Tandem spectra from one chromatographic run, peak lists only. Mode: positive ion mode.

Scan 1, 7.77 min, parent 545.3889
184.0736 <27>
185.0075 <26>
230.0735 <20>
277.2214 <22>
279.1311 <23>
292.2336 <23>
301.2038 <47>
317.1784 <916>
318.1814 <129>
319.1822 <30>
319.2183 <25>
335.1900 <999>
336.1942 <182>
337.1954 <47>
369.1741 <26>
385.0889 <22>

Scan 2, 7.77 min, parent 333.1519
103.0259 <289>
130.9994 <300>
149.0589 <380>
155.0013 <394>
157.0243 <214>
158.9923 <245>
170.9739 <234>
174.9951 <323>
185.0106 <415>
189.0060 <398>
212.1028 <223>
285.1769 <238>
297.1330 <245>
303.1821 <662>
317.1812 <999>
318.1778 <302>
331.2064 <297>
333.1503 <516>

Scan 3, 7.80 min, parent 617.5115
86.0986 <193>
184.0724 <236>
191.0053 <116>
264.2951 <117>
295.9695 <107>
333.1992 <115>
335.1910 <257>
337.2079 <128>
365.1105 <138>
411.9954 <149>
413.9811 <143>
455.9880 <135>
475.9917 <168>
477.9908 <191>
540.0118 <316>
558.0151 <274>
602.6700 <136>
617.5122 <999>

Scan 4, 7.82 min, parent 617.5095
86.0968 <137>
169.0473 <96>
184.0692 <215>
233.0228 <102>
255.0730 <115>
310.9797 <112>
331.2314 <119>
331.9556 <179>
335.1854 <104>
339.2875 <218>
377.1862 <101>
378.1892 <126>
455.9906 <98>
475.9955 <131>
478.0096 <121>
540.0038 <297>
558.0269 <307>
617.5137 <999>

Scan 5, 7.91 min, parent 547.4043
145.1009 <22>
184.9632 <21>
215.0364 <22>
293.1791 <224>
311.1895 <999>
312.1934 <134>
317.0613 <21>
317.1736 <20>
320.2919 <21>
329.1516 <21>
329.2002 <717>
330.2038 <134>
331.2052 <44>
346.2406 <22>
352.2061 <26>
385.2045 <22>
433.0143 <22>
525.0055 <21>

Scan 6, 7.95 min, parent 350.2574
95.0868 <104>
98.9690 <90>
109.1001 <156>
112.0306 <120>
131.0021 <350>
144.9617 <92>
149.0145 <196>
167.0249 <225>
223.0507 <479>
239.2354 <128>
240.2362 <94>
257.2459 <165>
295.1962 <214>
313.2073 <600>
313.2723 <351>
314.2097 <136>
314.2739 <91>
331.2172 <999>

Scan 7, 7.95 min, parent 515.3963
112.0262 <138>
131.0001 <75>
149.0124 <159>
167.0209 <205>
185.0338 <79>
223.0479 <600>
231.1431 <750>
295.1930 <101>
313.2027 <348>
313.2730 <93>
331.2149 <999>
332.2253 <74>
349.2331 <74>
350.2568 <502>
350.7624 <301>
387.2393 <630>
388.2470 <112>
405.2537 <220>

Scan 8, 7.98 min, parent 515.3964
112.0289 <164>
149.0143 <130>
167.0215 <370>
223.0473 <699>
224.0548 <120>
231.1404 <363>
239.2365 <139>
295.1913 <326>
313.2044 <590>
313.2691 <282>
331.2151 <999>
332.2193 <431>
349.2275 <198>
350.2594 <633>
350.7576 <226>
359.2647 <119>
387.2427 <592>
405.2522 <232>

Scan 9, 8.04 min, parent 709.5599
134.0839 <42>
184.0737 <999>
185.0747 <124>
295.2062 <29>
331.2180 <50>
332.2083 <29>
343.1938 <55>
353.2649 <803>
354.2746 <142>
365.1009 <32>
369.2211 <35>
379.2829 <663>
380.2839 <120>
381.2842 <34>
417.3268 <32>
706.0927 <34>
706.5397 <51>
707.5348 <62>

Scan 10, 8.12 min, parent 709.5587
184.0740 <192>
353.2664 <424>
354.2710 <89>
355.2708 <20>
379.2820 <999>
380.2859 <212>
381.2863 <21>

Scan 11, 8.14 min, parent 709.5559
86.0950 <28>
140.0667 <26>
184.0731 <390>
185.0794 <75>
201.0038 <24>
203.0195 <20>
325.2126 <20>
337.2017 <50>
353.2646 <394>
354.2690 <104>
379.2807 <999>
380.2845 <168>
381.2918 <31>
427.8243 <23>
706.5423 <27>

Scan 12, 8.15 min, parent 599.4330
319.1946 <282>
320.1967 <69>
321.2169 <22>
337.2050 <999>
338.2079 <209>
339.2210 <21>
355.2150 <179>
356.2163 <30>
360.2237 <25>

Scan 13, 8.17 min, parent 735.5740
184.0724 <473>
185.0771 <52>
379.2813 <999>
380.2844 <280>
381.2921 <25>

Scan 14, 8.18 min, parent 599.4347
319.1951 <290>
320.1970 <74>
337.2054 <999>
338.2059 <180>
339.2102 <24>
339.2336 <26>
355.2123 <152>
356.2234 <38>

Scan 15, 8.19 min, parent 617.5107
174.9962 <78>
185.0115 <63>
225.0469 <116>
253.0712 <81>
255.0680 <64>
333.1565 <112>
334.1713 <151>
335.1696 <635>
336.1692 <204>
337.1628 <341>
338.1683 <170>
339.1720 <152>
351.1605 <73>
352.1864 <77>
353.1786 <157>
475.9894 <67>
540.0092 <214>
617.5124 <999>

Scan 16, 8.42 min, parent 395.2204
116.9720 <270>
130.9978 <231>
132.9950 <224>
143.0010 <235>
148.9611 <243>
158.9929 <232>
163.0263 <342>
170.9943 <387>
173.0101 <338>
174.9898 <999>
176.9821 <223>
177.0120 <227>
185.0101 <244>
189.0061 <899>
191.0173 <237>
331.1812 <230>
347.1905 <218>
367.1999 <384>

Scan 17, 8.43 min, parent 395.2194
116.9823 <349>
131.0000 <208>
132.9943 <190>
145.0156 <250>
148.9604 <282>
167.0353 <185>
170.9902 <383>
172.9907 <182>
173.0106 <275>
174.9907 <896>
184.9856 <188>
185.0118 <293>
189.0054 <999>
190.9967 <237>
199.0276 <171>
203.0232 <371>
209.0818 <184>
367.1962 <174>

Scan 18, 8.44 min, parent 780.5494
86.0984 <62>
146.9819 <549>
184.0736 <999>
185.0733 <59>
386.2856 <50>
441.2397 <67>
575.5115 <339>
576.5114 <156>
597.4843 <615>
598.4942 <189>
598.5356 <124>
599.4962 <78>
640.5359 <48>
721.4779 <493>
722.4820 <316>
722.5444 <79>
723.4843 <65>
780.5449 <535>

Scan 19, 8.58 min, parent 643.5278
117.0619 <61>
171.0633 <38>
184.0722 <90>
313.2724 <36>
339.2838 <243>
567.3415 <41>
583.2773 <51>
641.4401 <206>
641.9415 <149>
643.5256 <999>

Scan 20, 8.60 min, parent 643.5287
172.0162 <43>
184.0752 <213>
198.9690 <60>
264.2659 <46>
321.1832 <49>
322.2238 <45>
323.2175 <39>
339.2885 <75>
365.1042 <48>
467.3287 <43>
513.7768 <46>
608.9912 <44>
640.4147 <47>
641.4371 <82>
641.9370 <101>
643.5309 <999>

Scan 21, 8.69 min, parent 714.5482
112.1198 <57>
135.1107 <56>
174.9923 <70>
184.0740 <516>
221.2303 <63>
247.2379 <75>
265.2591 <86>
293.2740 <58>
337.2721 <299>
338.2790 <118>
339.2887 <120>
378.2798 <192>
420.8049 <66>
424.8125 <57>
485.3507 <59>
491.4036 <89>
577.5199 <999>
672.3703 <61>

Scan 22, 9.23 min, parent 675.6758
121.1053 <27>
128.1057 <51>
135.1169 <63>
137.1343 <30>
139.1079 <28>
149.1342 <44>
150.1368 <26>
184.0738 <999>
185.0759 <66>
191.1806 <25>
198.1848 <25>
226.2167 <62>
279.2705 <35>
303.3061 <81>
321.3157 <130>
322.3131 <33>
338.3403 <463>
339.3447 <132>

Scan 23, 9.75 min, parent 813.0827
97.0663 <49>
117.0903 <103>
175.1317 <145>
184.0718 <999>
234.1779 <51>
299.7277 <74>
389.2524 <57>
390.2504 <59>
445.2810 <52>
447.2935 <61>
448.2957 <52>
505.3244 <81>
523.3969 <51>
563.3743 <144>
621.4198 <74>
679.4646 <76>
680.4575 <53>
795.5582 <66>

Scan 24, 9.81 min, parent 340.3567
81.0942 <77>
84.9571 <107>
91.0443 <82>
102.0940 <54>
109.1143 <80>
130.0529 <90>
130.9951 <66>
136.1191 <72>
160.1140 <64>
168.9813 <94>
184.0706 <78>
226.2156 <55>
284.1143 <69>
295.3217 <79>
340.3559 <999>

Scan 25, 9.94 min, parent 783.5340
117.0915 <85>
157.1182 <70>
173.1160 <54>
184.0738 <999>
185.0756 <52>
215.1626 <70>
233.1745 <46>
279.0829 <40>
361.0268 <49>
417.2520 <85>
573.3668 <48>
591.3761 <56>
591.4335 <47>
629.0457 <44>
649.4086 <95>
705.4293 <41>
707.4413 <48>
708.4521 <46>

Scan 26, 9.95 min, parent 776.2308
167.0589 <105>
223.0633 <164>
266.9988 <100>
281.0489 <104>
285.0085 <180>
286.0126 <104>
299.0634 <456>
355.0701 <999>
356.0732 <277>
357.0656 <108>
359.0295 <308>
360.0315 <145>
371.1007 <323>
372.0981 <101>
373.0846 <116>
429.0885 <163>
430.0923 <156>
633.5848 <119>

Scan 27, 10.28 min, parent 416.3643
122.0711 <53>
123.0804 <43>
135.0773 <23>
150.0663 <240>
151.0753 <999>
152.0799 <154>
163.0767 <31>
164.0839 <38>
165.0906 <27>
173.0955 <27>
177.0907 <57>
191.1059 <240>
192.1090 <27>
205.1214 <41>
416.3645 <189>

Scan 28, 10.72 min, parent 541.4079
96.0862 <51>
101.0596 <42>
115.9633 <50>
117.9580 <38>
157.0157 <30>
173.0182 <38>
236.2337 <89>
239.2329 <30>
251.0984 <34>
252.2713 <120>
253.2681 <32>
256.2672 <34>
264.2686 <999>
265.2724 <413>
266.2723 <53>
281.2954 <60>
282.2796 <103>
283.2794 <120>

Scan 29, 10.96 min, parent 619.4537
125.9890 <121>
232.9887 <100>
267.9370 <91>
269.9353 <142>
270.9854 <91>
274.9317 <98>
311.9445 <100>
331.9515 <174>
351.9573 <143>
354.9403 <89>
393.9677 <252>
413.9798 <176>
455.9953 <174>
475.9963 <422>
477.9889 <575>
540.0080 <999>
541.0108 <100>
558.0162 <299>

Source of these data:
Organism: Homo sapiens
MS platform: maXis
Clinical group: healthy
Material: breast milk
Extract: methanol-water (4:1)
Method: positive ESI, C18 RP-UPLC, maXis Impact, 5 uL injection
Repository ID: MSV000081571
